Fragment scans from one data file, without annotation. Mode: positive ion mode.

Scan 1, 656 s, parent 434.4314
[
374.9388|1.000
234.9603|0.895
216.9498|0.673
274.9754|0.562
392.9507|0.384
256.9645|0.366
334.9237|0.326
252.9710|0.250
412.8821|0.169
312.9192|0.152
98.9755|0.117
294.9091|0.114
390.8785|0.109
352.9346|0.094
415.9648|0.089
292.9855|0.084
430.8942|0.063
372.8698|0.046
399.8853|0.041
194.9449|0.040
176.9348|0.033
370.8739|0.032
330.9320|0.031
297.9921|0.030
375.9482|0.028
52.9297|0.025
173.8297|0.024
]

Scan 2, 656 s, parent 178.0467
[
98.9755|1.000
116.9860|0.679
134.9966|0.329
97.9915|0.176
158.0126|0.157
140.0021|0.135
56.9648|0.128
116.0020|0.117
174.9852|0.079
144.9637|0.077
134.0125|0.062
153.9687|0.060
156.9978|0.057
175.0280|0.045
157.0174|0.040
136.9200|0.032
153.0073|0.029
78.9239|0.028
58.9605|0.022
]

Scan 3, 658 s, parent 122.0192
[
79.0179|1.000
70.0126|0.367
122.0193|0.237
88.0232|0.172
56.9648|0.092
80.9490|0.066
61.0073|0.063
105.0335|0.058
102.0339|0.037
100.0414|0.036
99.0336|0.030
]

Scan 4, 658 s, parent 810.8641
[
570.8718|1.000
412.8829|0.944
728.8614|0.814
430.8931|0.315
452.8976|0.285
184.0731|0.194
104.9923|0.159
588.8828|0.127
492.9128|0.126
494.9130|0.097
334.9241|0.085
652.8228|0.060
64.9774|0.052
294.9092|0.052
810.8737|0.050
493.9164|0.048
80.9853|0.046
374.9396|0.037
80.9478|0.035
86.0964|0.034
211.1336|0.034
247.9238|0.033
470.9086|0.032
494.8370|0.032
322.9933|0.032
220.9128|0.030
769.8820|0.029
596.8329|0.029
256.7619|0.029
611.8964|0.029
652.8992|0.028
]

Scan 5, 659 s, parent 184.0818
[
101.9499|1.000
119.0190|0.973
142.0350|0.668
119.9605|0.480
161.0659|0.369
160.9871|0.310
101.0084|0.289
137.0296|0.203
137.9710|0.200
160.0456|0.120
124.0243|0.112
179.0765|0.107
142.9765|0.104
161.0406|0.099
178.9977|0.088
102.9683|0.040
155.9818|0.039
165.0512|0.032
99.0033|0.029
98.9755|0.026
120.9788|0.024
82.9981|0.022
159.0503|0.021
182.0662|0.021
143.0556|0.021
]

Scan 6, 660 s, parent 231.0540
[
73.0648|1.000
98.9755|0.507
116.9861|0.305
231.0539|0.253
134.9965|0.108
177.0072|0.106
207.9464|0.076
195.0173|0.040
207.0539|0.033
189.0435|0.033
172.0184|0.030
155.0031|0.029
193.7854|0.028
184.9302|0.028
126.1569|0.025
129.0740|0.024
61.8936|0.024
]

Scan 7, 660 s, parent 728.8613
[
412.8830|1.000
570.8717|0.808
728.8607|0.427
430.8935|0.366
452.8974|0.300
294.9091|0.135
312.9197|0.105
588.8826|0.087
104.9922|0.060
254.8941|0.050
453.9088|0.047
334.9234|0.045
80.9477|0.036
272.9046|0.033
611.9006|0.031
492.9117|0.026
370.8719|0.026
]

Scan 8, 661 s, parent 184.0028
[
163.0183|1.000
181.0289|0.752
121.0165|0.272
144.0326|0.208
102.9683|0.133
103.0061|0.104
145.0077|0.084
120.9790|0.077
84.9597|0.076
139.0271|0.075
144.9220|0.068
98.9755|0.049
162.0433|0.045
103.9717|0.044
126.0218|0.032
138.9894|0.032
167.9641|0.030
116.9860|0.028
162.0058|0.023
]

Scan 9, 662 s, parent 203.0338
[
101.9499|1.000
179.9783|0.772
119.0190|0.572
119.9605|0.392
161.0660|0.292
120.9649|0.272
161.0407|0.271
160.9871|0.253
161.9677|0.244
179.9928|0.230
101.0085|0.194
137.9710|0.175
135.9884|0.133
98.9755|0.117
119.9819|0.111
137.0297|0.111
179.0767|0.098
98.9867|0.092
142.9765|0.084
102.9684|0.077
116.9971|0.076
161.9823|0.068
116.9860|0.062
156.9627|0.062
179.0511|0.061
120.9789|0.060
143.0300|0.051
138.9518|0.050
56.9649|0.050
178.9977|0.049
198.0035|0.047
135.0077|0.039
150.9756|0.037
132.9284|0.033
198.0282|0.031
143.0559|0.030
]

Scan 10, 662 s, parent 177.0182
[
98.9755|1.000
117.0224|0.493
116.9860|0.461
135.0330|0.247
56.9648|0.147
134.9966|0.100
175.0646|0.097
177.0182|0.072
115.0066|0.053
159.0078|0.048
159.0331|0.044
153.9372|0.043
75.9448|0.038
106.0865|0.033
106.0916|0.032
135.9264|0.032
54.9557|0.032
66.0036|0.028
74.9459|0.026
]

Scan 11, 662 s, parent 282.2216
[
282.2220|1.000
258.9983|0.088
98.9755|0.066
277.0082|0.033
104.9925|0.033
116.9861|0.023
134.0967|0.017
240.9883|0.010
235.9232|0.008
158.0479|0.008
234.9615|0.007
198.9670|0.007
211.1361|0.007
217.9125|0.007
239.2332|0.006
260.7064|0.006
146.1675|0.005
]

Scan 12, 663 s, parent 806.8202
[
490.8420|1.000
648.8310|0.896
508.8524|0.553
806.8200|0.517
372.8684|0.341
530.8573|0.229
390.8791|0.149
332.8539|0.145
184.0734|0.088
412.8839|0.085
666.8429|0.072
104.9922|0.064
64.9774|0.060
350.8642|0.060
548.8696|0.057
80.9478|0.050
688.8451|0.049
722.7991|0.039
72.0927|0.035
654.0030|0.034
459.4782|0.034
166.1147|0.032
70.0008|0.032
86.0965|0.030
]

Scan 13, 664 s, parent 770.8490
[
530.8569|1.000
688.8463|0.870
372.8680|0.410
548.8666|0.398
412.8824|0.321
390.8796|0.219
64.9774|0.153
612.8107|0.150
770.8535|0.134
104.9923|0.113
472.8303|0.111
570.8732|0.102
430.8917|0.095
494.8337|0.089
452.8987|0.064
454.8201|0.057
454.9010|0.050
408.8878|0.046
58.9845|0.046
162.9204|0.043
214.9823|0.043
51.0085|0.041
65.9614|0.040
274.9724|0.039
305.2433|0.038
571.8817|0.037
143.1795|0.037
]

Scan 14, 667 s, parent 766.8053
[
608.8159|1.000
766.8048|0.599
468.8379|0.524
450.8271|0.484
490.8420|0.385
626.8276|0.248
508.8527|0.196
390.8785|0.124
486.8487|0.119
332.8528|0.110
350.8640|0.094
648.8321|0.093
372.8685|0.087
64.9775|0.081
80.9477|0.067
104.9922|0.056
530.8588|0.042
368.8736|0.039
104.0669|0.035
226.2211|0.033
56.9240|0.032
51.9543|0.031
286.8772|0.030
120.0264|0.030
]

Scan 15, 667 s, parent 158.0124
[
117.0223|1.000
98.9754|0.976
56.9648|0.859
135.0329|0.397
116.9860|0.339
97.9914|0.267
115.0067|0.085
140.0022|0.079
116.0018|0.072
158.0125|0.069
75.9447|0.039
84.0333|0.033
140.0388|0.031
129.9958|0.029
113.8622|0.026
]

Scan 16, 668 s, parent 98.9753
[
98.9754|1.000
56.9648|0.281
83.0364|0.008
]

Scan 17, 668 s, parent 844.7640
[
686.7752|1.000
528.7863|0.907
568.7997|0.595
844.7643|0.582
546.7980|0.481
410.8133|0.262
64.9774|0.255
428.8232|0.250
468.8373|0.183
586.8140|0.164
450.8286|0.143
704.7890|0.139
104.9921|0.127
446.8327|0.106
726.7993|0.102
377.8223|0.094
370.7993|0.089
255.1521|0.088
128.1432|0.083
133.0334|0.081
]

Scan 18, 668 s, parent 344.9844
[
104.9923|1.000
262.9816|0.774
180.9785|0.044
344.9845|0.042
]

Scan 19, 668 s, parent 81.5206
[
79.0178|1.000
56.9648|0.510
70.0126|0.286
61.0072|0.021
]

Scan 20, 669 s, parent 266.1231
[
241.0916|1.000
243.1073|0.681
199.0446|0.635
156.9976|0.487
197.0289|0.272
266.1234|0.253
142.9819|0.171
158.9769|0.137
185.0289|0.121
159.0132|0.059
183.0133|0.051
116.9662|0.044
201.0238|0.043
201.0602|0.042
187.0445|0.032
107.9669|0.025
140.9663|0.024
225.0967|0.024
144.9976|0.022
225.0602|0.020
]

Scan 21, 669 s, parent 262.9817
[
104.9924|1.000
262.9817|0.052
180.9787|0.022
]

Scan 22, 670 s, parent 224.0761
[
199.0446|1.000
156.9976|0.978
201.0603|0.603
139.9823|0.441
197.0288|0.407
158.9771|0.341
224.0767|0.319
116.9663|0.296
218.9735|0.245
163.9686|0.214
182.0292|0.198
142.9818|0.185
159.0131|0.177
98.9755|0.147
181.9790|0.135
157.9807|0.128
64.9775|0.115
185.0288|0.112
98.9560|0.082
176.9805|0.076
119.9790|0.067
116.9861|0.060
182.9742|0.058
199.9971|0.058
183.0136|0.057
138.9866|0.056
140.9659|0.049
140.9527|0.048
182.0391|0.043
141.0138|0.034
60.8955|0.029
198.0098|0.029
168.8578|0.029
110.1089|0.027
149.1263|0.026
93.9753|0.026
]

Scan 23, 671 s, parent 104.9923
[
81.0144|1.000
104.9924|0.927
60.9577|0.330
90.0197|0.297
72.0091|0.225
93.0241|0.194
63.9287|0.160
95.0491|0.126
91.0104|0.124
72.0279|0.120
82.0052|0.119
101.0301|0.057
102.0301|0.057
84.0188|0.057
102.0219|0.056
93.0389|0.051
59.0494|0.047
84.0377|0.045
63.0039|0.044
102.8850|0.043
52.0255|0.039
]

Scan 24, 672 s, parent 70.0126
[
56.9648|1.000
67.5098|0.956
58.5046|0.526
70.0125|0.258
61.0073|0.047
62.7619|0.039
61.7695|0.036
68.2741|0.035
]

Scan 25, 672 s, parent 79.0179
[
79.0180|1.000
56.9648|0.289
70.0126|0.267
67.5099|0.230
58.5046|0.125
76.5152|0.060
61.0074|0.035
77.0128|0.029
56.1915|0.029
53.0025|0.026
77.3965|0.024
]

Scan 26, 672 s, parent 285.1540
[
116.9662|1.000
159.0132|0.740
243.1071|0.589
158.9769|0.518
201.0602|0.448
241.0915|0.432
199.0445|0.328
156.9976|0.218
201.0241|0.209
243.0697|0.181
140.9662|0.124
197.0287|0.122
285.1537|0.060
185.0291|0.046
142.9818|0.045
234.9607|0.043
225.0602|0.040
98.9559|0.040
183.0134|0.035
98.9754|0.031
268.9790|0.020
]

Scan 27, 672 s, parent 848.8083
[
608.8154|1.000
766.8054|0.653
468.8386|0.420
450.8273|0.342
508.8536|0.210
626.8268|0.187
490.8434|0.173
648.8323|0.120
64.9775|0.112
486.8493|0.079
372.8675|0.063
80.9480|0.058
530.8580|0.058
332.8517|0.057
679.1836|0.056
532.7828|0.056
305.6791|0.047
67.0201|0.047
582.3258|0.046
189.2288|0.046
448.8323|0.045
95.0982|0.044
92.9617|0.042
50.0350|0.040
]

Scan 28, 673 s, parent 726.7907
[
726.7902|1.000
568.8010|0.932
586.8119|0.519
410.8125|0.462
450.8269|0.411
468.8378|0.387
428.8234|0.311
608.8171|0.208
64.9774|0.155
446.8339|0.140
626.8308|0.094
332.8536|0.078
486.8492|0.071
490.8435|0.063
630.3251|0.052
]

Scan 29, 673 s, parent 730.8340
[
648.8308|1.000
490.8416|0.596
508.8527|0.409
372.8683|0.263
730.8378|0.192
530.8563|0.117
390.8790|0.114
332.8538|0.106
666.8425|0.084
412.8828|0.081
64.9774|0.076
350.8644|0.052
548.8709|0.048
72.0929|0.044
572.7964|0.039
572.8725|0.038
104.9924|0.037
414.8806|0.028
472.8329|0.028
526.8672|0.025
300.0813|0.024
452.8961|0.023
689.8618|0.022
446.8362|0.022
564.8101|0.022
80.9479|0.021
338.1252|0.020
]

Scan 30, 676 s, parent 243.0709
[
116.9663|1.000
158.9769|0.815
159.0133|0.355
201.0242|0.226
199.0446|0.159
156.9976|0.152
140.9663|0.149
243.0699|0.133
241.0915|0.116
201.0606|0.090
98.9755|0.081
176.9810|0.052
197.0291|0.051
218.9736|0.049
142.9822|0.046
219.9669|0.040
183.0137|0.037
98.9558|0.037
83.0217|0.028
219.0173|0.027
225.0605|0.026
]

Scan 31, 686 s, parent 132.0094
[
71.9519|1.000
86.0965|0.314
90.9032|0.045
90.0914|0.044
114.1279|0.026
89.9625|0.026
115.1356|0.021
]

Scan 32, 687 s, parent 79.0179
[
79.0179|1.000
56.9647|0.541
67.5099|0.489
70.0126|0.240
58.5046|0.179
76.5152|0.122
61.0073|0.014
53.0386|0.012
]

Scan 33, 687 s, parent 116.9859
[
98.9754|1.000
116.9860|0.521
56.9648|0.265
115.0066|0.046
]

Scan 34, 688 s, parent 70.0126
[
56.9648|1.000
67.5099|0.870
58.5046|0.361
70.0126|0.172
]

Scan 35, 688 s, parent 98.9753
[
98.9754|1.000
56.9648|0.206
88.0042|0.010
]

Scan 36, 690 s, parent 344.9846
[
104.9924|1.000
262.9820|0.802
234.9603|0.178
312.9200|0.079
194.9456|0.065
274.9755|0.060
272.9056|0.057
252.9721|0.051
216.9499|0.042
294.9086|0.038
64.9775|0.033
180.9785|0.032
344.9837|0.028
121.1143|0.026
167.9607|0.025
321.9271|0.024
98.9757|0.024
323.7833|0.020
]

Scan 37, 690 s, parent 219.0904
[
98.9754|1.000
116.9859|0.661
134.9965|0.304
177.0435|0.145
177.0072|0.120
177.0184|0.099
159.0077|0.067
176.9811|0.047
159.0329|0.042
132.9583|0.031
195.0177|0.025
150.9690|0.024
157.0172|0.023
153.0070|0.021
195.0540|0.021
158.9725|0.020
]

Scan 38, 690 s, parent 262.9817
[
104.9923|1.000
262.9817|0.050
180.9787|0.025
]

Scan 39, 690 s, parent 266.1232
[
241.0913|1.000
243.1070|0.738
199.0444|0.708
156.9975|0.502
158.9767|0.298
197.0287|0.297
266.1230|0.225
142.9818|0.146
185.0287|0.131
201.0236|0.090
140.9661|0.067
159.0134|0.060
183.0132|0.056
116.9662|0.050
201.0602|0.048
181.0336|0.039
225.0592|0.034
138.9866|0.033
247.9288|0.032
225.0965|0.027
187.0445|0.026
144.9973|0.023
98.9561|0.022
]

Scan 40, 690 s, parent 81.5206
[
79.0179|1.000
56.9648|0.449
70.0126|0.244
]
